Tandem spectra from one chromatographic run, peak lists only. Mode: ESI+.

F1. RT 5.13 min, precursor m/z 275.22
103.0756|82;109.1014|999;117.0910|29;
123.1168|220;165.1635|105;183.1741|423;
201.1845|227;257.2105|722

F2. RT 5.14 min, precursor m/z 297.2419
107.0858|694;109.1014|884;119.0856|207;
121.1012|999;123.1168|525;125.0960|220;
131.0855|200;133.1013|220;135.1167|747;
137.1323|372;141.1273|341;147.1171|191;
149.0960|228;149.1322|490;155.1429|266;
161.1322|207;173.1324|196;183.1377|238;
233.2259|352;243.2103|373;261.2212|687;
279.2309|697

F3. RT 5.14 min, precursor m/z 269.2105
107.0857|364;109.1013|530;111.0805|162;
119.0856|438;121.1011|336;123.1168|222;
127.1118|205;133.1010|249;135.1167|999;
137.0958|464;141.0908|952;141.1270|167;
149.1324|259;151.1114|169;153.1271|407;
155.1064|485;159.1165|189;167.1429|172;
215.1792|204;223.2055|163;233.1897|321;
251.2000|605

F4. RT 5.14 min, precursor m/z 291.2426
105.0701|68;107.0858|270;109.1013|274;
111.1168|51;119.0857|56;121.1012|384;
123.1168|164;133.1011|76;135.1167|411;
137.1323|130;141.1020|999;147.1165|148;
149.1323|581;155.1174|57;161.1322|174;
163.1480|120;175.1478|278;189.1633|34;
231.2103|410;248.2367|284;274.2154|91;
291.2423|277

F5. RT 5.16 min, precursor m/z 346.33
105.0337|72;119.0492|255;149.0595|709;
163.0751|999;280.2996|39;292.2991|47;
298.3097|62;310.3097|281;328.3203|187;
346.3311|105

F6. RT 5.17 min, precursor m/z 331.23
105.0339|50;107.0858|44;109.1014|42;
119.0495|41;120.0526|34;121.0288|25;
121.1012|35;135.1169|37;149.0597|166;
150.0624|63;151.0652|47;163.0750|108;
164.0786|107;165.0537|50;165.0802|64;
271.2027|999;278.2192|30;296.2295|49;
313.2511|30

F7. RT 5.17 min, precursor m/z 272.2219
105.0701|77;106.0736|75;109.1014|999;
121.1012|46;122.8993|37;123.1168|279;
141.1272|165;149.0598|80;150.0624|45;
176.1434|50;183.1733|332;191.1797|93;
195.1382|78;209.1901|38;214.0798|65;
237.1851|288;254.1122|208

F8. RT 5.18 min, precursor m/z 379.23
175.0152|999;193.0257|332;249.0881|211;
318.2759|32;319.2234|30

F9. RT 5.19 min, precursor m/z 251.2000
105.0701|169;107.0858|500;109.1014|571;
113.0962|890;119.0856|165;121.1012|925;
123.0808|154;123.1169|271;125.0961|999;
133.1009|142;135.1167|584;137.0961|149;
149.0958|196;149.1322|180;153.1272|184;
155.1067|146;159.1161|158;191.1793|400;
205.1952|170;215.1794|230;233.1897|306;
251.2000|541

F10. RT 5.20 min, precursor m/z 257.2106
103.0756|110;107.0855|10;109.1014|437;
117.0912|49;121.1005|9;123.1168|93;
131.1064|12;165.1636|30;183.1740|199;
201.1847|229;219.1949|10;257.2107|999

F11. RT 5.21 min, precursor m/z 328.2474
105.0701|209;107.0857|385;109.1014|712;
119.0856|215;121.1011|231;123.1169|234;
125.0960|755;131.0855|155;133.1010|999;
135.0803|141;135.1167|218;137.0960|290;
145.1009|179;149.0961|191;151.1115|627;
159.1165|157;163.1111|258;177.1268|210;
247.2047|392;275.1999|702;293.2104|789;
310.3100|141

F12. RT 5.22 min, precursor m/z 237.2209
107.0858|383;109.1013|455;111.0809|107;
111.1170|215;113.0961|83;121.1012|692;
123.1168|389;125.0959|96;127.1114|36;
135.1167|827;137.1325|216;139.1114|76;
149.1324|613;151.1476|71;153.1266|63;
163.1479|381;167.1432|57;177.1633|125;
191.1786|58;219.1771|24;219.2104|961;
237.2207|999

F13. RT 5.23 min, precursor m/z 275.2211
103.0757|88;109.1014|999;117.0915|30;
123.1168|245;165.1634|107;183.1741|453;
201.1846|256;219.1952|25;257.2106|778

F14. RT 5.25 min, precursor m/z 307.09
105.0337|349;107.0857|21;109.1010|22;
149.0598|124;151.1119|21;163.0751|999;
191.1057|44;219.1374|39;307.0930|122

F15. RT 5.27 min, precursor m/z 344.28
105.0337|945;106.0371|485;107.0856|41;
109.1017|28;125.0962|143;135.0804|45;
151.1116|23;153.0908|49;163.0751|999;
164.0786|926;203.1275|103;277.2153|72;
327.0778|77

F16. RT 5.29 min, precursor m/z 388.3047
102.0552|390;109.1015|52;114.0550|211;
118.0499|240;121.1012|28;130.0499|36;
132.0655|96;132.1020|46;158.0813|27;
265.2524|32;283.2644|38;292.2634|42;
294.2784|56;310.2730|42;312.2890|28;
322.2735|78;323.2809|84;340.2840|390;
353.2915|238;358.2949|103;370.2944|196;
388.3048|999

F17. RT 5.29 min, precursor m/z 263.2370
105.0702|257;107.0859|330;109.1014|958;
119.0857|436;121.1012|507;123.1169|529;
133.1011|521;135.1169|366;137.1324|178;
147.1166|437;149.1327|273;151.1478|124;
161.1321|616;163.1478|307;165.0910|130;
165.1633|192;175.1481|248;179.1790|187;
199.0639|230;217.0751|189;245.2260|999;
263.2362|792

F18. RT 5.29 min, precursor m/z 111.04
103.9022|999

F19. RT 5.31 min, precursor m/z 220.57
105.0338|999;106.0370|43;142.0647|33;
151.0696|76;158.0774|43;160.9912|25;
179.0012|157;186.1087|33;197.0119|666;
198.0151|29;205.1584|20;215.0223|253

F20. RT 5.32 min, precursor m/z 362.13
105.0338|999;106.0371|86;163.0751|477;
164.0786|191;165.0809|118;179.0013|42;
197.0119|156;215.0223|50;237.0432|20;
341.0691|39;359.0793|25

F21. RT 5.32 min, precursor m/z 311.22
107.0859|172;109.1015|190;111.0443|153;
121.1013|184;125.0598|999;127.1116|119;
130.9789|133;131.0857|128;135.0804|254;
135.1166|123;143.0702|197;147.1167|136;
149.0960|220;153.0545|475;235.0046|131;
247.2053|715;251.1995|133;253.0153|236;
275.2001|461;281.3039|125;293.2101|504;
293.3026|140

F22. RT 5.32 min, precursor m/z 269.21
107.0857|439;109.1015|407;121.1013|999;
123.1168|328;125.0964|103;131.0855|86;
133.1011|121;135.0804|93;135.1166|703;
141.0908|91;141.1272|136;145.1009|98;
149.1326|254;157.0133|97;159.1167|96;
183.1378|231;191.1795|86;205.1949|541;
215.1789|300;223.2053|960;233.1894|124;
251.1998|146

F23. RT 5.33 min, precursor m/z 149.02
105.0338|999;121.0286|42;149.0233|259

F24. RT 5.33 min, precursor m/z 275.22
105.0341|49;105.0699|79;109.1015|999;
119.0859|54;121.1014|143;123.0803|47;
123.1170|135;133.1013|164;135.0805|58;
147.1168|147;149.0955|64;159.1167|69;
161.0956|54;161.1328|69;163.0753|54;
173.1317|59;183.1741|430;201.1848|212;
215.1806|49;229.1946|56;247.2052|126;
257.2100|482

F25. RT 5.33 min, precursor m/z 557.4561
105.0701|88;107.0857|59;109.1014|101;
119.0856|148;121.1011|64;123.1168|91;
131.0855|72;133.1010|77;145.1010|81;
147.1166|76;159.1167|59;161.1322|116;
173.1322|76;175.1479|118;187.1478|93;
189.1634|63;201.1635|73;317.2475|76;
415.3563|69;521.4344|129;539.4458|96;
557.4556|999

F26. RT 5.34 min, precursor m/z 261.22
105.0702|134;107.0858|259;109.1013|118;
119.0856|122;121.1012|279;131.0855|226;
133.1010|167;135.1167|264;145.1010|224;
147.1165|201;149.0232|109;149.1323|231;
159.1167|193;161.1322|207;163.1480|214;
173.1322|257;175.1479|86;177.1637|118;
187.1479|192;217.1947|87;243.2103|999;
261.2208|912

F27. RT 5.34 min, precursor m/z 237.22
105.0702|67;107.0857|402;109.1013|752;
111.0807|158;111.1170|155;121.1013|860;
123.1168|443;125.0962|82;125.1325|65;
135.1167|776;137.1324|213;139.1116|97;
149.1323|618;151.1481|75;153.1265|54;
163.1480|354;177.1637|197;201.1639|88;
219.1383|85;219.1761|50;219.2103|999;
237.2211|905

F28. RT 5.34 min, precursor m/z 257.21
103.0755|116;107.0857|113;109.1014|999;
111.1169|117;119.0854|147;121.1015|185;
123.1168|400;125.0963|49;133.1011|125;
135.1167|62;137.0961|179;137.1323|181;
147.1170|212;151.1116|66;161.1329|72;
183.1743|148;193.1946|130;201.1843|226;
203.1794|400;221.1899|179;221.2159|49;
257.2109|901

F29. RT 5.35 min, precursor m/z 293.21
105.0700|85;107.0857|93;109.1015|89;
119.0857|87;121.1011|87;125.0599|189;
131.0852|59;133.1011|86;135.0803|76;
145.1010|57;149.0962|115;151.1113|139;
159.1165|53;161.0955|79;163.1116|61;
165.1275|50;177.1273|99;193.1581|56;
247.2049|118;257.1897|55;275.2006|174;
293.2087|999

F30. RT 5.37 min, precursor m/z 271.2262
107.0856|265;109.1014|999;111.1171|485;
113.0967|207;119.0855|286;121.1014|684;
123.1168|730;133.1014|425;135.1167|641;
137.1324|488;147.1169|447;149.1323|172;
151.1483|250;153.1270|190;161.1321|352;
165.1272|167;175.1480|207;207.2106|387;
217.1950|621;225.2206|276;235.2057|209;
271.2268|447

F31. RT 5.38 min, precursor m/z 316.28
105.0339|70;106.0371|37;106.0865|999;
109.1011|30;149.0596|278;150.0629|310;
255.2314|304;270.1924|24;298.1877|39;
298.2738|53;316.2835|41

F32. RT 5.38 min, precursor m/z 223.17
105.0703|112;107.0857|547;109.0651|101;
109.1014|999;119.0857|135;121.1013|732;
123.0808|180;123.1169|253;131.0856|269;
135.1167|165;145.1010|325;149.0232|321;
149.0963|191;149.1321|123;159.1168|125;
161.1327|110;163.1479|449;167.1062|130;
177.1637|117;187.1482|590;205.1579|385;
223.1689|667

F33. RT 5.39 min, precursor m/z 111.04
102.9567|999

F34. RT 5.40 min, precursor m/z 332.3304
119.0856|999;149.0595|38;212.2369|187;
214.2525|34;332.3305|290

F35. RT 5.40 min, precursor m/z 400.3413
109.1014|40;123.1166|29;137.1319|8;
144.1018|115;239.2365|118;257.2473|24;
341.2681|260;400.3416|999

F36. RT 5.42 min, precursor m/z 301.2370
103.0393|71;107.0858|329;109.1014|572;
111.0806|107;111.1171|101;113.0964|54;
115.0752|25;121.1012|999;123.1170|136;
125.0961|93;127.1117|26;129.0546|52;
135.1167|723;139.1115|90;149.1323|205;
153.1271|51;191.1791|941;209.1897|300;
227.2001|28;283.2264|207

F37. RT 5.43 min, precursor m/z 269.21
107.0858|350;109.1013|302;111.0806|104;
119.0855|56;121.1013|999;123.1168|219;
125.0963|58;131.0855|95;133.1011|88;
135.1167|678;137.1323|88;139.0753|66;
139.1119|58;145.1012|68;147.1166|58;
149.1323|303;159.1165|80;163.1480|132;
205.1948|574;215.1791|275;233.1900|119;
233.2258|66

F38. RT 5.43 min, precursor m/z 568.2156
105.0337|131;149.0595|999;193.0857|138

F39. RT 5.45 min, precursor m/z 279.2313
107.0857|249;109.1014|999;119.0856|105;
121.1013|310;123.1169|625;131.0856|190;
133.1011|117;135.1168|284;137.1324|437;
147.1165|124;149.0961|108;149.1323|225;
151.1478|154;159.1165|185;163.1113|113;
163.1478|132;173.1323|381;177.1270|120;
187.1480|155;195.1376|105;209.1535|131;
279.2318|306

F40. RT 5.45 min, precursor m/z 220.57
105.0338|999;163.0752|163;179.0013|92;
197.0119|377;215.0224|131

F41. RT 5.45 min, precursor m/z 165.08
105.0338|778;106.0371|809;107.0394|989;
165.0808|999

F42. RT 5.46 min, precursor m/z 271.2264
107.0859|74;109.1014|999;111.0805|87;
111.1170|168;113.0962|75;119.0860|141;
121.1008|122;123.1169|404;127.1118|878;
133.1013|177;135.1164|124;137.1325|142;
147.1165|170;151.1481|65;161.1321|84;
179.1794|71;207.2108|95;215.2005|109;
217.1950|229;225.2205|85;235.2053|95;
271.2266|686

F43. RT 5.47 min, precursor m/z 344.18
105.0337|999;106.0370|539;163.0751|972;
164.0785|941

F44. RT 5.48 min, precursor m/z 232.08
105.0338|999;106.0371|27;160.9902|23;
163.0751|39;179.0012|123;197.0119|628;
215.0224|231

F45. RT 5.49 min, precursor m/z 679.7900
105.0337|25;163.0749|36;241.1109|70;
259.1212|59;319.1937|564;320.1972|56;
337.2044|999;338.2074|99;355.2148|369;
356.2186|36;365.1365|27;381.1011|21;
399.1111|48;557.3156|29;619.4249|23;
661.3387|58

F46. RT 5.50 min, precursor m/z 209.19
105.0337|445;107.0857|332;109.1014|599;
111.0807|215;111.1171|75;113.0962|32;
121.1013|999;123.1170|195;125.0960|83;
127.1111|22;135.1167|710;139.1119|56;
149.1325|213;153.1270|21;163.0749|23;
163.1116|27;163.1483|33;173.1326|27;
179.0011|76;191.1792|906;197.0118|331;
209.1896|599

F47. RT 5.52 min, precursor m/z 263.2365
105.0700|146;107.0857|184;109.1014|645;
119.0856|257;121.1012|303;123.1169|325;
133.1011|333;135.1167|201;137.1323|139;
147.1167|278;149.1324|213;151.1480|109;
161.1324|257;163.1479|200;165.1635|213;
175.1479|182;177.1633|63;179.1794|120;
189.1636|131;219.2107|61;245.2260|999;
263.2365|878

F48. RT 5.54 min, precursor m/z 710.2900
243.0988|38;244.1020|43;245.1043|21;
365.1352|492;366.1388|999;367.1413|952;
368.1438|481

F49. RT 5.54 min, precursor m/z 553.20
233.0781|30;333.0938|402;361.1244|9;
431.1668|287;553.2036|999

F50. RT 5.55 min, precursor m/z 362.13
105.0338|999;106.0371|159;107.0393|35;
163.0752|686;164.0785|435;165.0809|261;
179.0015|73;197.0119|125;215.0227|22;
295.0844|25;301.0380|45;319.0489|41

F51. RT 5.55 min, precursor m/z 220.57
105.0338|999;106.0372|24;163.0751|216;
179.0013|78;197.0120|318;215.0223|104

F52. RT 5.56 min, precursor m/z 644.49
111.1169|70;113.1325|26;117.0911|112;
131.0701|44;133.0859|999;175.0962|22;
177.1120|200;221.1372|27;447.3452|24

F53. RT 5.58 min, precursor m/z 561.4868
109.1014|456;121.1013|201;123.1168|252;
135.1167|168;137.1323|171;151.1478|156;
173.1325|154;279.2311|151;293.2468|256;
307.2624|384;321.2780|272;335.2937|128;
391.3567|158;405.3723|282;419.3878|305;
433.4042|130;445.3620|138;449.3620|150;
463.3776|175;525.4652|184;543.4764|467;
561.4865|999

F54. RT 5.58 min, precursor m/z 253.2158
105.0699|57;107.0859|87;109.1014|999;
111.1171|189;119.0857|88;121.1013|240;
123.1169|476;125.1325|90;133.1011|207;
135.1167|163;137.0960|108;137.1324|214;
147.1167|170;149.1326|55;151.1116|109;
151.1480|137;161.1325|152;165.1272|61;
175.1478|64;207.2105|285;217.1947|518;
235.2052|236

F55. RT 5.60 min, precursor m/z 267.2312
105.0702|372;107.0858|463;109.1014|999;
111.1171|930;119.0856|510;121.1011|546;
123.0806|330;123.1169|500;133.1011|838;
135.1168|543;137.0957|402;137.1324|332;
147.1165|884;149.1324|497;151.1116|412;
161.1322|751;165.1271|445;175.1479|688;
179.1431|377;193.1585|285;231.2102|723;
249.2207|369

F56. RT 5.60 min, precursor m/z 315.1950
105.0338|99;109.1015|45;119.0855|57;
121.1012|120;133.0647|31;133.1011|35;
135.0802|38;135.1163|30;139.1115|67;
147.0803|177;149.0595|582;149.0958|142;
159.0804|39;159.1169|31;161.0958|635;
167.1063|52;211.1481|50;251.1792|73;
269.1894|502;279.1735|31;297.1842|513;
315.1948|999

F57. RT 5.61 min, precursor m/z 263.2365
105.0702|158;107.0857|225;109.1014|605;
119.0856|222;121.1013|263;123.1170|298;
133.1011|311;135.1167|218;137.1322|118;
147.1167|312;149.1323|237;151.1481|74;
161.1323|284;163.1479|164;165.1636|137;
175.1478|195;177.1636|73;179.1789|100;
189.1635|121;219.2105|80;245.2258|947;
263.2365|999

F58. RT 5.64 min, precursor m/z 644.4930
111.1170|87;113.1326|32;117.0911|118;
131.0701|40;133.0858|999;177.1118|234

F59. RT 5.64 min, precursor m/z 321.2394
239.1310|42;257.1418|574;275.1523|999;
293.1621|79;303.2294|85;321.2395|514

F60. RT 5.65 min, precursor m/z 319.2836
107.0704|119;111.1170|89;133.0858|580;
151.0964|999;255.1275|28

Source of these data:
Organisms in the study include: Homo sapiens, Felis catus
Acquired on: qExactive
Extract: 70% methanol swab extract
Method: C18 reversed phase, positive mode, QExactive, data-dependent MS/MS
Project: Fermentation Festival Samples GNPS
